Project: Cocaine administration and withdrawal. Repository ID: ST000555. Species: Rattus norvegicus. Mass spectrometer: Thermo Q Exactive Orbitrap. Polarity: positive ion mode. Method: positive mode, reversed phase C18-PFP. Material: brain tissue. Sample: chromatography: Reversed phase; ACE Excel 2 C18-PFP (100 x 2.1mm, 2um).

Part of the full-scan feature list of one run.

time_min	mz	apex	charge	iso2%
5.20	341.9	1.8e5	-	-
5.20	642.1	1.2e5	1	-
5.24	284.0	1.5e5	-	-
5.25	279.1	3.9e5	-	-
5.25	301.2	1.5e5	-	-
5.26	378.2	1.7e7	1	3
5.26	361.0	4.2e6	1	3
5.26	383.4	1.4e6	1	4
5.26	330.1	5.6e5	-	-
5.26	313.0	2.8e5	-	-
5.26	329.5	2.3e5	-	-
5.26	335.2	1.9e5	1	-
5.26	289.1	1.7e5	-	-
5.28	334.1	4.5e5	-	-
5.28	272.0	2.0e5	-	-
5.28	339.3	1.5e5	-	-
5.33	87.2	4.5e5	-	-
5.34	290.0	2.0e5	1	19
5.34	206.2	1.7e5	-	-
5.34	252.1	2.5e5	1	-
5.36	550.7	1.2e5	1	23
5.36	304.1	1.8e5	1	-
5.38	542.3	1.2e5	1	-
5.39	432.5	3.2e5	-	-
5.39	500.2	1.2e5	-	-
5.39	450.3	2.3e7	1	4
5.39	433.1	5.3e6	1	5
5.39	455.4	2.8e6	1	4
5.39	492.1	2.0e5	1	-
5.43	494.3	1.3e5	-	-
5.44	714.2	1.4e5	1	-
5.44	318.1	1.3e5	1	-
5.44	640.3	1.2e5	1	-
5.46	502.2	1.7e5	1	-
5.47	520.5	1.7e5	-	-
5.48	394.2	3.9e5	1	-
5.48	478.3	2.2e5	1	-
5.48	399.4	1.8e5	1	-
5.49	522.3	1.6e7	1	6
5.49	505.2	2.4e6	1	4
5.49	527.5	2.1e6	1	7
5.49	504.6	4.7e5	-	-
5.49	564.2	1.5e5	1	-
5.50	370.1	4.3e5	1	-
5.50	375.3	1.4e5	-	-
5.54	346.2	2.2e5	1	-
5.54	642.2	1.9e5	1	17
5.55	96.9	1.2e5	-	-
5.56	396.1	1.0e6	1	4
5.56	401.4	3.0e5	1	-
5.58	594.3	1.2e7	1	7
5.58	599.5	1.9e6	1	8
5.58	577.2	1.4e6	1	8
5.58	480.3	3.8e5	1	9
5.58	320.2	2.9e5	1	-
5.58	576.6	2.0e5	-	-
5.58	325.3	1.8e5	1	-
5.58	636.2	1.5e5	1	-
5.58	502.4	1.3e5	1	-
5.59	372.2	5.9e5	1	-
5.59	377.4	1.9e5	-	-
5.60	422.2	1.3e5	1	-
5.61	296.1	1.5e5	1	-
5.63	456.2	2.3e5	1	-
5.66	782.5	1.2e5	1	-
5.67	671.6	1.4e6	1	10
5.67	718.4	2.2e5	1	15
5.67	666.3	5.4e6	1	8
5.67	649.3	5.0e5	1	13
5.68	348.1	4.2e5	1	-
5.68	353.4	1.7e5	1	-
5.69	322.2	2.0e5	1	-
5.69	327.3	1.2e5	1	-
5.71	374.1	1.6e6	1	5
5.71	379.4	4.9e5	1	-
5.71	734.3	3.3e5	-	-
5.71	736.0	1.3e5	1	-
5.71	357.3	1.2e5	1	-
5.73	348.2	2.1e5	-	-
5.76	378.4	6.6e5	-	-
5.77	738.4	1.9e6	1	9
5.77	743.7	2.0e5	1	-
5.77	721.2	1.5e5	1	14
5.79	160.9	1.9e5	-	-
5.80	300.2	1.9e5	1	9
5.86	810.4	4.0e5	1	14
5.86	414.2	2.9e5	-	-
5.87	609.4	1.2e5	-	-
5.88	608.4	1.7e5	-	-
5.88	610.2	1.8e5	1	-
5.88	413.4	1.6e5	-	-
5.88	167.1	1.2e5	-	-
5.89	391.1	3.8e5	1	23
5.89	716.3	1.5e5	1	25
5.90	381.4	3.3e5	1	11
5.91	376.1	1.3e6	1	-
5.91	738.5	3.2e5	-	-
5.91	388.0	3.2e5	1	-
5.91	359.2	1.6e5	1	-
5.91	375.5	1.3e5	-	-
5.97	417.4	3.2e5	1	-
5.98	806.0	1.5e7	-	-
5.98	807.7	1.9e6	-	-
5.98	185.1	2.8e5	-	-
5.98	603.5	2.0e5	-	-
5.98	455.0	1.3e5	-	-
5.99	395.1	1.3e7	1	4
5.99	623.5	7.6e6	-	-
5.99	624.5	5.9e6	-	-
5.99	811.0	5.3e6	1	13
5.99	625.6	4.2e6	1	-
5.99	810.1	9.8e5	-	-
5.99	411.7	9.1e5	1	-
5.99	819.7	6.5e5	1	11
5.99	896.8	5.6e5	1	-
5.99	818.8	4.7e5	-	-
5.99	426.3	2.8e5	-	-
5.99	619.5	2.7e5	-	-
5.99	265.0	2.7e5	1	-
5.99	427.3	2.7e5	-	-
5.99	153.2	2.3e5	-	-
5.99	686.9	2.2e5	-	-
5.99	801.4	1.8e5	-	-
5.99	495.8	1.6e5	-	-
5.99	604.3	1.5e5	1	-
5.99	816.3	1.3e5	-	-
5.99	882.5	1.2e5	-	-
5.99	898.9	4.3e5	1	-
5.99	688.0	3.3e5	-	-
5.99	620.5	3.1e5	1	-
5.99	410.7	2.8e5	-	-
5.99	690.4	2.6e5	1	-
5.99	818.5	2.4e5	-	-
5.99	900.6	2.0e5	-	-
5.99	689.3	1.8e5	-	-
5.99	902.0	1.5e5	1	25
5.99	693.6	1.3e5	-	-
6.00	503.3	6.2e5	1	-
6.00	505.3	3.4e5	1	-
6.00	692.2	2.5e5	-	-
6.00	507.3	2.4e5	1	11
6.01	206.7	4.7e5	-	-
6.01	454.0	3.2e5	-	-
6.01	208.8	2.8e5	-	-
6.01	204.0	1.6e5	-	-
6.02	172.9	9.3e5	-	-
6.02	204.7	7.8e5	1	-
6.02	174.9	5.1e5	-	-
6.02	330.8	3.5e5	1	-
6.02	326.7	3.4e5	-	-
6.02	328.8	3.4e5	-	-
6.02	177.0	3.2e5	1	-
6.02	160.9	2.0e5	-	-
6.02	282.7	1.8e5	-	-
6.02	208.0	1.6e5	-	-
6.02	330.0	1.5e5	-	-
6.02	332.7	1.3e5	1	-
6.02	176.1	1.2e5	-	-
6.02	256.9	1.2e5	1	-
6.02	328.1	1.2e5	-	-
6.04	87.2	4.2e5	-	-
6.04	96.9	2.0e5	-	-
6.04	101.2	1.3e5	-	-
6.04	610.3	1.4e5	-	-
6.13	608.3	2.1e5	-	-
6.18	338.4	1.2e5	1	-
6.21	186.9	1.5e5	-	-
6.21	141.2	1.5e5	-	-
6.22	268.7	1.3e5	-	-
6.26	139.1	2.8e5	-	-
6.28	181.0	3.4e5	-	-
6.28	198.9	1.6e5	-	-
6.29	145.1	4.4e5	1	-
6.29	181.9	2.7e5	1	-
6.29	125.1	2.2e5	-	-
6.29	180.3	2.2e5	-	-
6.29	116.2	1.2e5	-	-
6.32	195.8	9.4e5	1	-
6.37	96.8	6.4e5	1	-
6.38	195.2	2.0e5	-	-
